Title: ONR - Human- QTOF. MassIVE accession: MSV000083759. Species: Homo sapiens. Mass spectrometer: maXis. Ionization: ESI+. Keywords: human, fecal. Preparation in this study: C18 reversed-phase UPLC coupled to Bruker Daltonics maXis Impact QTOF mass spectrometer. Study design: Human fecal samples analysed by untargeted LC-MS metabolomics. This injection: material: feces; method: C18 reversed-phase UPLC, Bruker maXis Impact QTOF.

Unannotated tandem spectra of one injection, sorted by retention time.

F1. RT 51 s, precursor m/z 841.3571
peak,Peak m/z,Intensity
1,143.070,1000
2,203.091,665
3,221.101,399
4,185.080,388
5,113.060,146
6,97.027,129
7,155.071,115
8,279.144,112
9,127.037,106
10,481.190,78

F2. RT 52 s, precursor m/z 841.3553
peak,Peak m/z,Intensity
1,143.070,1000
2,203.091,809
3,185.080,544
4,221.103,442
5,113.059,208
6,97.028,190
7,127.040,151
8,155.070,143
9,144.072,132
10,279.146,119

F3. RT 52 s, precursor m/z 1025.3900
peak,Peak m/z,Intensity
1,1025.388,1000
2,481.191,57
3,863.341,24
4,521.187,21
5,602.206,19
6,569.202,18
7,522.189,17
8,221.102,16

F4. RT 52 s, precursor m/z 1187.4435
peak,Peak m/z,Intensity
1,1187.440,1000
2,481.193,51
3,555.222,46
4,1025.377,35
5,864.345,32
6,863.339,30
7,361.147,26
8,643.237,24

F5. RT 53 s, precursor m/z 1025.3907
peak,Peak m/z,Intensity
1,1025.388,1000
2,482.195,26
3,521.177,26
4,481.183,24
5,203.090,21
6,864.348,20
7,143.069,20
8,643.246,20
9,221.101,17
10,241.010,16

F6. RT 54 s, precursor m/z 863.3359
peak,Peak m/z,Intensity
1,863.338,1000
2,481.189,53
3,482.198,25
4,643.235,25
5,463.180,20
6,521.179,20
7,241.009,19
8,440.656,19
9,185.081,18
10,561.155,17

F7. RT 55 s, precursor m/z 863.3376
peak,Peak m/z,Intensity
1,863.334,1000
2,481.188,67
3,203.087,35
4,463.178,35
5,243.084,28
6,143.071,27
7,440.655,18
8,561.145,16
9,585.185,16

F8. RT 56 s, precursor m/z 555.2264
peak,Peak m/z,Intensity
1,262.128,1000
2,555.227,552
3,244.117,169
4,540.263,129
5,143.069,115
6,136.061,95
7,196.099,94
8,263.131,65
9,463.179,63
10,280.139,55

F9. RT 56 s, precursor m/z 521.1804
peak,Peak m/z,Intensity
1,321.102,1000
2,140.068,664
3,330.107,477
4,240.077,396
5,521.178,338
6,301.086,278
7,220.060,271
8,319.071,270
9,259.051,237
10,249.080,227

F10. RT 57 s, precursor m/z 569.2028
peak,Peak m/z,Intensity
1,569.205,1000
2,551.199,108
3,152.055,90
4,567.192,74
5,389.144,64
6,143.072,59
7,209.126,50
8,552.196,41
9,219.085,36
10,375.132,32

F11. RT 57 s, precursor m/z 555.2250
peak,Peak m/z,Intensity
1,262.129,1000
2,555.224,575
3,244.118,218
4,540.268,122
5,196.099,110
6,263.133,89
7,143.071,69
8,226.106,63
9,280.137,62
10,136.063,51

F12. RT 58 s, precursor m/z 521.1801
peak,Peak m/z,Intensity
1,321.103,1000
2,521.181,487
3,240.075,361
4,330.108,341
5,220.059,278
6,140.068,247
7,319.072,234
8,259.049,202
9,127.037,172
10,249.079,165

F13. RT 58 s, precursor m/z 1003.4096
peak,Peak m/z,Intensity
1,143.070,1000
2,221.102,819
3,203.091,744
4,185.081,248
5,97.028,145
6,383.154,124
7,113.059,100
8,204.096,99
9,222.105,94
10,145.050,92

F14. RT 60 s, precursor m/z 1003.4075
peak,Peak m/z,Intensity
1,143.070,1000
2,203.091,714
3,221.102,624
4,185.081,212
5,97.029,124
6,145.049,90
7,383.156,86
8,204.094,79
9,113.059,76
10,144.074,59

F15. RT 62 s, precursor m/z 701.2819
peak,Peak m/z,Intensity
1,701.282,1000
2,644.008,193
3,143.070,83
4,463.177,74
5,481.189,59
6,140.065,45
7,407.152,42
8,602.020,42
9,602.195,40
10,480.124,39

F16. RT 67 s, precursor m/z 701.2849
peak,Peak m/z,Intensity
1,701.284,1000
2,644.012,262
3,481.187,125
4,140.068,52
5,285.075,43
6,605.211,43
7,330.105,42
8,569.208,40
9,393.170,37
10,473.088,37

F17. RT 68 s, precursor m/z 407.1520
peak,Peak m/z,Intensity
1,407.152,1000
2,140.069,96
3,225.118,43
4,141.107,37
5,146.096,36
6,199.037,35
7,405.130,34

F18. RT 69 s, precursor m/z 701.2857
peak,Peak m/z,Intensity
1,701.287,1000
2,644.015,155
3,481.190,71
4,645.011,43
5,562.158,33
6,602.205,33
7,463.179,30

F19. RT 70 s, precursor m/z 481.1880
peak,Peak m/z,Intensity
1,481.187,1000
2,301.127,111
3,276.143,95
4,140.068,90
5,326.154,64
6,181.129,63
7,258.130,60
8,463.177,57
9,259.056,53

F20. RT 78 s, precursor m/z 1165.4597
peak,Peak m/z,Intensity
1,221.102,1000
2,143.070,999
3,203.091,559
4,383.157,312
5,185.079,169
6,325.115,132
7,204.092,122
8,163.062,105
9,222.107,98
10,144.073,89

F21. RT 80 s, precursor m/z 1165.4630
peak,Peak m/z,Intensity
1,143.070,1000
2,221.101,994
3,203.091,795
4,383.155,242
5,325.113,230
6,185.082,188
7,222.107,118
8,441.196,113
9,97.029,110
10,145.050,108

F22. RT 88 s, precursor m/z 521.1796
peak,Peak m/z,Intensity
1,321.104,1000
2,240.074,729
3,249.080,540
4,261.132,522
5,301.083,518
6,220.058,478
7,431.144,464
8,411.134,310
9,330.110,286
10,319.067,281

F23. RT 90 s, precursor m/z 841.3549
peak,Peak m/z,Intensity
1,143.070,1000
2,203.091,829
3,221.103,551
4,185.081,430
5,113.061,205
6,97.027,176
7,127.038,172
8,85.027,151
9,279.144,146
10,111.044,137

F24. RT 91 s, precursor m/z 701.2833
peak,Peak m/z,Intensity
1,701.284,1000
2,644.012,55
3,521.219,45
4,359.130,35
5,203.092,34
6,143.068,30
7,243.083,19
8,260.091,16
9,522.232,13

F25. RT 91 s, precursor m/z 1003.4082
peak,Peak m/z,Intensity
1,143.070,1000
2,203.091,703
3,221.103,660
4,97.029,234
5,185.081,203
6,279.146,162
7,204.094,110
8,144.073,107
9,325.114,98
10,145.049,97

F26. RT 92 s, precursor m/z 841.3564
peak,Peak m/z,Intensity
1,143.070,1000
2,203.091,914
3,221.101,388
4,185.081,328
5,113.060,184
6,97.028,173
7,85.028,135
8,127.040,135
9,173.081,121
10,145.048,112

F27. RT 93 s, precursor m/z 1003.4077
peak,Peak m/z,Intensity
1,143.070,1000
2,203.091,547
3,221.103,479
4,185.080,293
5,279.145,129
6,163.059,105
7,383.155,70
8,145.049,70
9,161.081,70
10,325.118,68

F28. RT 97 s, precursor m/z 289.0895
peak,Peak m/z,Intensity
1,289.089,1000
2,231.083,291
3,243.149,195
4,115.008,51
5,133.016,50
6,177.042,45
7,195.055,33
8,244.149,32
9,139.002,31
10,111.010,29

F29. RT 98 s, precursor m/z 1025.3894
peak,Peak m/z,Intensity
1,1025.392,1000
2,407.151,53
3,701.295,35
4,203.090,28
5,597.208,28

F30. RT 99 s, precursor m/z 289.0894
peak,Peak m/z,Intensity
1,289.089,1000
2,231.084,311
3,243.149,162
4,115.007,66
5,177.042,55
6,244.150,39
7,163.027,36
8,247.033,36
9,232.085,35
10,265.042,35

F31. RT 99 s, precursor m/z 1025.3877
peak,Peak m/z,Intensity
1,1025.393,1000
2,701.278,32
3,407.170,23
4,644.007,23

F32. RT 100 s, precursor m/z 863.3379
peak,Peak m/z,Intensity
1,863.338,1000
2,521.178,66
3,644.001,61
4,243.083,60
5,143.068,55
6,702.287,42
7,643.242,35
8,701.279,35
9,407.164,32
10,597.205,29

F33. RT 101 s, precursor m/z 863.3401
peak,Peak m/z,Intensity
1,863.338,1000
2,701.294,68
3,143.070,46
4,203.092,42
5,243.084,35
6,521.685,35
7,221.104,31
8,521.185,31

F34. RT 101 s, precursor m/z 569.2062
peak,Peak m/z,Intensity
1,569.206,1000
2,551.194,146
3,321.099,66
4,297.089,63
5,330.108,56
6,375.126,55
7,567.177,54
8,341.065,51
9,239.032,49

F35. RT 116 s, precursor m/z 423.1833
peak,Peak m/z,Intensity
1,423.184,1000
2,421.109,103
3,209.020,49

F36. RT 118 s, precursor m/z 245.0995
peak,Peak m/z,Intensity
1,245.100,1000
2,156.082,206
3,107.048,174
4,86.099,76
5,146.058,56
6,155.073,44
7,160.989,40

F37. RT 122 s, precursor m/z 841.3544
peak,Peak m/z,Intensity
1,143.069,1000
2,203.091,460
3,185.081,457
4,622.029,453
5,221.102,300
6,85.028,199
7,161.082,164
8,223.095,157
9,144.077,142
10,97.029,126

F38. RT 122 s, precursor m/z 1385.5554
peak,Peak m/z,Intensity
1,221.103,1000
2,143.069,630
3,203.093,559
4,383.155,379
5,441.195,119
6,325.111,110
7,222.103,102
8,185.081,101
9,144.074,82
10,226.953,82

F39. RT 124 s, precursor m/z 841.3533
peak,Peak m/z,Intensity
1,143.070,1000
2,203.092,414
3,221.100,306
4,185.081,259
5,622.023,214
6,223.095,189
7,97.028,125
8,161.080,120
9,217.099,115
10,243.123,106

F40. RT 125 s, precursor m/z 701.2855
peak,Peak m/z,Intensity
1,701.283,1000
2,644.010,62
3,602.025,56
4,143.070,54
5,140.067,53
6,203.091,34
7,641.265,22
8,423.145,22
9,645.012,21
10,127.039,20

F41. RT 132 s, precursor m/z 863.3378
peak,Peak m/z,Intensity
1,863.336,1000
2,465.156,49
3,143.073,40
4,550.206,39

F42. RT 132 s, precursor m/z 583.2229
peak,Peak m/z,Intensity
1,583.220,1000
2,558.014,149
3,403.163,91
4,565.205,81
5,389.137,54
6,393.210,49

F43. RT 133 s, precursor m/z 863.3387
peak,Peak m/z,Intensity
1,863.338,1000
2,465.160,54
3,643.257,30
4,550.200,25
5,622.026,21
6,221.101,21
7,359.128,20
8,423.146,20

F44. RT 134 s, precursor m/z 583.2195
peak,Peak m/z,Intensity
1,583.221,1000
2,558.012,106
3,403.156,83
4,475.990,64
5,421.165,64
6,565.200,61
7,389.135,58
8,223.146,57
9,399.104,55
10,240.076,47

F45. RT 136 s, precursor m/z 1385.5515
peak,Peak m/z,Intensity
1,221.102,1000
2,143.071,574
3,383.152,556
4,203.090,531
5,325.111,183
6,204.097,128
7,441.199,124
8,185.081,110
9,279.148,91
10,603.240,83

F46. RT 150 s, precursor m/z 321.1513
peak,Peak m/z,Intensity
1,303.141,1000
2,321.152,220
3,319.136,212
4,304.143,115
5,202.100,72
6,140.066,52
7,171.097,51
8,174.090,34

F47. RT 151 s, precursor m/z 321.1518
peak,Peak m/z,Intensity
1,303.141,1000
2,319.137,312
3,321.151,172
4,304.145,126
5,275.105,61
6,171.099,60
7,202.095,59
8,140.069,47
9,305.146,42

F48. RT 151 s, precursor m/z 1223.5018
peak,Peak m/z,Intensity
1,143.070,1000
2,221.102,876
3,203.092,672
4,279.145,304
5,185.082,225
6,383.155,225
7,144.075,126
8,222.105,122
9,441.195,122
10,127.038,94

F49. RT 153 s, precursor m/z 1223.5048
peak,Peak m/z,Intensity
1,143.070,1000
2,221.101,926
3,203.091,822
4,185.080,227
5,383.153,204
6,279.145,166
7,144.072,144
8,325.112,141
9,441.198,128
10,222.104,117

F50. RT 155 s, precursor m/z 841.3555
peak,Peak m/z,Intensity
1,143.071,1000
2,203.092,352
3,161.081,269
4,185.081,217
5,221.101,168
6,261.132,131
7,279.143,127
8,243.123,99
9,111.044,86
10,167.069,86

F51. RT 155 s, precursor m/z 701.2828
peak,Peak m/z,Intensity
1,701.284,1000
2,140.068,698
3,644.013,455
4,243.084,145
5,143.069,124
6,97.028,83
7,203.090,81
8,186.084,51
9,625.237,51
10,593.699,51

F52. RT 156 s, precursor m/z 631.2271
peak,Peak m/z,Intensity
1,631.231,1000
2,321.103,855
3,350.123,368
4,240.076,347
5,319.068,331
6,330.109,283
7,143.070,242
8,431.151,232
9,301.085,190
10,249.081,174

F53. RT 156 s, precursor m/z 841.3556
peak,Peak m/z,Intensity
1,143.070,1000
2,161.081,292
3,185.080,288
4,203.091,276
5,221.101,156
6,279.144,133
7,261.133,118
8,97.029,80
9,144.075,78
10,167.070,77

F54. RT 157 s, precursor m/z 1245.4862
peak,Peak m/z,Intensity
1,1245.484,1000
2,583.230,36
3,631.228,33
4,863.342,29
5,143.070,27

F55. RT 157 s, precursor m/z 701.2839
peak,Peak m/z,Intensity
1,701.283,1000
2,140.068,595
3,644.008,149
4,243.085,148
5,143.070,116
6,145.048,116
7,97.027,84
8,602.016,75
9,365.098,68
10,203.092,65

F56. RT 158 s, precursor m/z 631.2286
peak,Peak m/z,Intensity
1,631.227,1000
2,350.123,565
3,321.099,538
4,330.109,507
5,440.152,370
6,431.151,305
7,240.075,270
8,411.132,217
9,521.179,176
10,143.070,174

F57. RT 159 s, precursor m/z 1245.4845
peak,Peak m/z,Intensity
1,1245.487,1000
2,863.347,33
3,701.280,31
4,203.090,30

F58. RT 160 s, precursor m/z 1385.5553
peak,Peak m/z,Intensity
1,221.102,1000
2,143.070,864
3,203.091,398
4,383.154,280
5,325.112,197
6,185.081,163
7,441.196,137
8,279.144,131
9,163.060,75
10,384.160,73

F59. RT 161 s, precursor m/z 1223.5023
peak,Peak m/z,Intensity
1,143.070,1000
2,221.102,872
3,203.091,748
4,185.080,268
5,279.144,247
6,383.153,186
7,441.196,156
8,222.105,123
9,97.028,110
10,145.049,80

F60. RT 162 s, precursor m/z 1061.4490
peak,Peak m/z,Intensity
1,143.070,1000
2,203.092,767
3,221.102,561
4,279.142,417
5,185.082,393
6,97.028,131
7,155.069,128
8,113.059,125
9,144.074,118
10,222.104,63

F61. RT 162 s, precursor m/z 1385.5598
peak,Peak m/z,Intensity
1,221.102,1000
2,143.070,642
3,383.155,385
4,203.092,337
5,441.195,233
6,279.143,149
7,185.081,145
8,325.114,109
9,222.105,97
10,163.059,96

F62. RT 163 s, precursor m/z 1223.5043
peak,Peak m/z,Intensity
1,143.070,1000
2,221.102,908
3,203.092,718
4,185.080,311
5,279.144,238
6,383.153,189
7,97.028,122
8,441.196,117
9,144.073,97
10,222.105,95

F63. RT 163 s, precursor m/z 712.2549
peak,Peak m/z,Intensity
1,712.251,1000
2,321.101,551
3,521.184,401
4,431.150,329
5,411.134,232
6,350.122,178
7,602.209,152
8,622.220,135
9,249.081,134
10,541.196,132

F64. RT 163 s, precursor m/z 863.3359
peak,Peak m/z,Intensity
1,863.336,1000
2,683.272,27
3,550.202,22
4,185.079,20
5,440.661,19
6,203.091,16
7,143.069,16
8,221.100,16
9,350.122,14
10,243.074,12

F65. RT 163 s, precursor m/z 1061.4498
peak,Peak m/z,Intensity
1,203.091,1000
2,143.070,930
3,221.102,609
4,185.081,327
5,279.144,325
6,113.059,153
7,97.029,152
8,144.074,152
9,383.153,121
10,222.104,98

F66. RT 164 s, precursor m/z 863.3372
peak,Peak m/z,Intensity
1,863.336,1000
2,550.201,40
3,143.071,38
4,683.279,35
5,203.092,30
6,583.225,18
7,551.210,17
8,463.181,14
9,440.151,13
10,239.127,13

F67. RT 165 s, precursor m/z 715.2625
peak,Peak m/z,Intensity
1,715.263,1000
2,321.101,827
3,712.256,814
4,712.755,523
5,431.151,470
6,713.259,426
7,411.133,220
8,292.083,200
9,350.121,194
10,143.069,193

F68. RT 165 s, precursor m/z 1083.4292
peak,Peak m/z,Intensity
1,1083.429,1000
2,863.342,74
3,143.069,43
4,203.090,43
5,701.275,27
6,539.244,27

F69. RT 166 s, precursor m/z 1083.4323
peak,Peak m/z,Intensity
1,1083.434,1000
2,583.227,37
3,921.379,28
4,203.088,24
5,864.326,24
6,550.193,22
7,143.070,20

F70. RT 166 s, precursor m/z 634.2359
peak,Peak m/z,Intensity
1,631.227,1000
2,321.102,946
3,350.127,681
4,634.236,505
5,240.075,480
6,631.729,413
7,632.231,401
8,330.108,396
9,431.148,362
10,440.153,345

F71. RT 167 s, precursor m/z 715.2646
peak,Peak m/z,Intensity
1,712.254,1000
2,715.263,967
3,712.760,631
4,321.101,469
5,713.260,406
6,521.181,391
7,350.124,316
8,431.149,309
9,411.135,300
10,143.069,262

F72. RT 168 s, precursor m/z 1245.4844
peak,Peak m/z,Intensity
1,1245.484,1000
2,583.217,33
3,1083.438,24
4,279.146,23
5,143.070,22
6,863.340,20
7,1084.433,20
8,203.092,19
9,701.289,18
10,631.227,16

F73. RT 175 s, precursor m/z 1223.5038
peak,Peak m/z,Intensity
1,143.070,1000
2,221.102,828
3,203.091,641
4,185.080,229
5,279.143,206
6,383.154,181
7,441.196,150
8,144.073,95
9,325.112,94
10,222.105,84

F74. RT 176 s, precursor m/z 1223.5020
peak,Peak m/z,Intensity
1,143.070,1000
2,221.102,882
3,203.091,651
4,279.144,270
5,185.081,239
6,383.155,214
7,441.197,141
8,97.028,103
9,222.106,92
10,144.075,85

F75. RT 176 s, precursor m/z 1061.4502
peak,Peak m/z,Intensity
1,143.070,1000
2,203.091,677
3,221.102,542
4,185.080,354
5,279.145,239
6,97.028,110
7,441.198,93
8,383.155,85
9,204.095,83
10,113.060,75

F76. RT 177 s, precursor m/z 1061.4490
peak,Peak m/z,Intensity
1,143.070,1000
2,203.091,600
3,221.102,428
4,185.081,324
5,279.143,235
6,144.074,104
7,113.059,91
8,97.029,89
9,441.195,83
10,383.154,76

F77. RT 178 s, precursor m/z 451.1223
peak,Peak m/z,Intensity
1,451.122,1000
2,331.174,269
3,371.167,81
4,449.145,71
5,142.938,69
6,332.178,47
7,287.149,20
8,97.028,19
9,195.059,16
10,319.068,16

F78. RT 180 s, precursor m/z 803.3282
peak,Peak m/z,Intensity
1,143.070,1000
2,203.091,646
3,221.102,422
4,185.081,298
5,97.028,228
6,145.049,148
7,144.074,105
8,163.060,95
9,113.059,86
10,127.039,85

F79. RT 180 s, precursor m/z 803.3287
peak,Peak m/z,Intensity
1,143.070,1000
2,203.091,652
3,221.102,383
4,97.028,295
5,185.081,232
6,145.049,190
7,85.029,106
8,127.039,106
9,113.059,102
10,173.080,101

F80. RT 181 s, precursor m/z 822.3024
peak,Peak m/z,Intensity
1,822.301,1000
2,321.101,293
3,143.071,238
4,431.148,217
5,350.121,211
6,203.089,166
7,411.134,148
8,631.227,136
9,521.180,127
10,541.200,118

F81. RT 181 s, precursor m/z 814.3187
peak,Peak m/z,Intensity
1,143.070,1000
2,203.091,561
3,243.084,526
4,185.081,291
5,221.101,268
6,97.028,268
7,85.028,164
8,145.049,159
9,625.229,149
10,405.133,128

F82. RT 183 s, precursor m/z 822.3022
peak,Peak m/z,Intensity
1,822.301,1000
2,143.071,280
3,321.103,261
4,350.122,210
5,431.148,161
6,602.206,160
7,203.093,156
8,411.135,142
9,541.196,131
10,145.048,123

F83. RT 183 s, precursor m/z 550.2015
peak,Peak m/z,Intensity
1,350.123,1000
2,550.203,852
3,240.075,546
4,269.097,544
5,330.108,469
6,143.070,311
7,249.081,287
8,460.174,267
9,440.152,265
10,321.099,240

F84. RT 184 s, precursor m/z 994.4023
peak,Peak m/z,Intensity
1,143.070,1000
2,221.102,746
3,203.091,713
4,185.080,275
5,383.155,205
6,97.028,141
7,145.050,125
8,325.113,115
9,279.143,110
10,222.105,96

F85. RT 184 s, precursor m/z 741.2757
peak,Peak m/z,Intensity
1,741.274,1000
2,350.124,375
3,321.102,317
4,440.155,206
5,143.070,195
6,240.075,166
7,651.242,161
8,97.029,139
9,203.092,136
10,431.148,125

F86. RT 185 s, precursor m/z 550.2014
peak,Peak m/z,Intensity
1,350.123,1000
2,550.201,858
3,240.076,750
4,330.108,594
5,269.097,577
6,359.127,390
7,321.103,385
8,440.156,284
9,300.099,255
10,460.166,203

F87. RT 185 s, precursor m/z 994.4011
peak,Peak m/z,Intensity
1,143.070,1000
2,221.102,789
3,203.091,679
4,185.081,291
5,383.155,208
6,97.028,175
7,145.050,140
8,144.073,125
9,279.144,124
10,204.095,104

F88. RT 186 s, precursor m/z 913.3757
peak,Peak m/z,Intensity
1,143.070,1000
2,203.091,717
3,221.102,548
4,185.081,259
5,279.145,132
6,97.029,121
7,383.156,110
8,145.049,98
9,144.074,98
10,113.060,87

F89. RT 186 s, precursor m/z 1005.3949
peak,Peak m/z,Intensity
1,143.070,1000
2,221.102,797
3,203.092,703
4,185.080,346
5,243.084,251
6,383.156,193
7,97.028,163
8,405.140,161
9,625.232,137
10,463.179,125

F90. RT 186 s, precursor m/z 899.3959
peak,Peak m/z,Intensity
1,143.070,1000
2,203.092,408
3,185.081,386
4,279.143,255
5,221.101,174
6,243.121,145
7,155.071,138
8,161.081,116
9,97.028,109
10,261.132,92

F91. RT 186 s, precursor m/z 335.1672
peak,Peak m/z,Intensity
1,303.141,1000
2,335.168,515
3,304.146,121

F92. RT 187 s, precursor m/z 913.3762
peak,Peak m/z,Intensity
1,143.070,1000
2,203.091,598
3,221.102,548
4,185.081,304
5,97.028,168
6,279.143,129
7,383.156,105
8,145.048,88
9,144.074,85
10,113.059,79

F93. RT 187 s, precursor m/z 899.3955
peak,Peak m/z,Intensity
1,143.070,1000
2,185.080,476
3,203.092,448
4,279.143,221
5,221.102,185
6,155.069,175
7,243.123,172
8,167.069,138
9,261.134,132
10,144.073,116

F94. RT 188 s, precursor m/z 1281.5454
peak,Peak m/z,Intensity
1,143.070,1000
2,221.102,818
3,203.092,581
4,279.144,507
5,185.081,337
6,383.155,215
7,441.197,202
8,261.133,78
9,325.111,73
10,97.029,72

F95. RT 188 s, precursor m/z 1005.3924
peak,Peak m/z,Intensity
1,143.070,1000
2,221.102,603
3,203.091,539
4,185.081,262
5,405.139,185
6,383.153,175
7,145.050,119
8,243.083,118
9,97.029,112
10,163.060,105

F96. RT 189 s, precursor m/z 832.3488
peak,Peak m/z,Intensity
1,143.070,1000
2,203.092,622
3,221.102,338
4,185.081,322
5,97.028,205
6,279.144,117
7,145.049,114
8,85.029,84
9,113.060,83
10,144.074,70

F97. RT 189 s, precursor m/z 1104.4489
peak,Peak m/z,Intensity
1,143.070,1000
2,221.102,894
3,203.091,732
4,383.155,293
5,185.081,273
6,279.145,229
7,441.196,157
8,97.028,112
9,325.114,96
10,222.105,95

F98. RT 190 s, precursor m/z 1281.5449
peak,Peak m/z,Intensity
1,143.070,1000
2,221.102,727
3,203.091,589
4,279.144,540
5,185.081,336
6,383.156,224
7,441.197,177
8,243.121,110
9,280.145,108
10,144.073,94

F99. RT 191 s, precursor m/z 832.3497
peak,Peak m/z,Intensity
1,143.070,1000
2,203.091,609
3,221.102,388
4,185.081,382
5,97.028,200
6,279.143,121
7,145.049,98
8,85.028,88
9,127.039,86
10,204.094,84

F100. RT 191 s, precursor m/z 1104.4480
peak,Peak m/z,Intensity
1,143.070,1000
2,221.102,778
3,203.091,739
4,185.081,254
5,383.155,236
6,279.144,211
7,441.193,160
8,97.028,119
9,163.060,103
10,145.049,101

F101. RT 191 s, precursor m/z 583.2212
peak,Peak m/z,Intensity
1,583.219,1000
2,565.215,179
3,389.146,88
4,523.200,84
5,262.128,72
6,558.012,68
7,581.180,63
8,143.072,62
9,213.127,56
10,580.227,55

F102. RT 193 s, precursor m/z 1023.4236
peak,Peak m/z,Intensity
1,143.070,1000
2,221.102,705
3,203.091,676
4,185.081,274
5,279.144,182
6,97.028,177
7,383.156,170
8,441.197,137
9,145.050,99
10,144.074,77

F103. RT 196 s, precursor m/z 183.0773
peak,Peak m/z,Intensity
1,145.017,1000
2,100.991,936
3,163.028,833
4,119.001,486
5,126.044,235
6,181.038,193
7,139.050,188
8,161.065,165
9,113.036,149
10,143.003,142

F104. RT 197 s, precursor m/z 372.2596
peak,Peak m/z,Intensity
1,103.039,1000
2,319.140,272
3,307.122,212
4,325.131,154
5,343.146,138
6,295.118,137
7,147.065,122
8,103.075,108
9,279.141,107
10,131.071,104

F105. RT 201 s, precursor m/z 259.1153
peak,Peak m/z,Intensity
1,259.115,1000
2,231.083,273
3,182.154,103
4,107.048,91
5,107.085,60
6,95.050,46
7,232.090,45

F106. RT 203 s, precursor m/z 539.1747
peak,Peak m/z,Intensity
1,539.174,1000
2,419.226,131
3,420.229,25
4,459.220,11
5,537.195,7
6,437.237,7
7,239.087,6
8,142.938,6
9,439.237,5

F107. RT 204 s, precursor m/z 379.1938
peak,Peak m/z,Intensity
1,243.088,1000
2,377.145,332
3,379.194,291
4,244.091,185
5,172.086,178
6,198.066,92
7,216.077,81
8,200.082,73
9,359.136,57
10,173.089,37

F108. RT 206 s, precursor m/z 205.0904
peak,Peak m/z,Intensity
1,145.017,1000
2,163.028,717
3,100.991,617
4,189.043,608
5,161.064,409
6,139.051,339
7,119.002,274
8,181.038,231
9,183.078,172
10,126.043,168

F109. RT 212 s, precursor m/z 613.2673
peak,Peak m/z,Intensity
1,613.268,1000
2,611.252,964
3,417.173,116
4,593.241,90
5,551.233,30

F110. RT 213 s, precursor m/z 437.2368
peak,Peak m/z,Intensity
1,437.238,1000
2,227.104,11

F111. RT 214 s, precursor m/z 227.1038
peak,Peak m/z,Intensity
1,145.017,1000
2,163.028,856
3,189.044,808
4,207.054,670
5,161.065,635
6,100.991,541
7,139.051,424
8,205.091,337
9,183.078,315
10,119.001,268

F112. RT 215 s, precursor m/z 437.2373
peak,Peak m/z,Intensity
1,437.238,1000
2,227.104,14

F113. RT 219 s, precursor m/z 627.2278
peak,Peak m/z,Intensity
1,627.229,1000
2,624.035,541
3,625.266,184
4,625.037,125
5,155.070,82
6,542.010,75
7,507.273,59
8,623.033,58
9,624.307,52
10,153.031,50

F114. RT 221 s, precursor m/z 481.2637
peak,Peak m/z,Intensity
1,481.264,1000
2,249.117,27

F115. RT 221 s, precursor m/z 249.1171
peak,Peak m/z,Intensity
1,233.070,1000
2,189.044,956
3,145.017,938
4,207.054,807
5,163.028,757
6,161.065,633
7,227.104,499
8,100.991,444
9,183.078,438
10,249.117,398

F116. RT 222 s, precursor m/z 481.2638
peak,Peak m/z,Intensity
1,481.264,1000
2,481.554,26
3,481.634,18

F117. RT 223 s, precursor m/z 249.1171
peak,Peak m/z,Intensity
1,233.070,1000
2,145.017,894
3,189.044,882
4,163.028,833
5,207.053,633
6,161.065,590
7,227.104,486
8,183.078,382
9,249.118,379
10,139.052,365

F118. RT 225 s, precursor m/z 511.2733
peak,Peak m/z,Intensity
1,511.273,1000
2,509.222,563
3,451.217,158
4,452.219,34
5,393.213,27
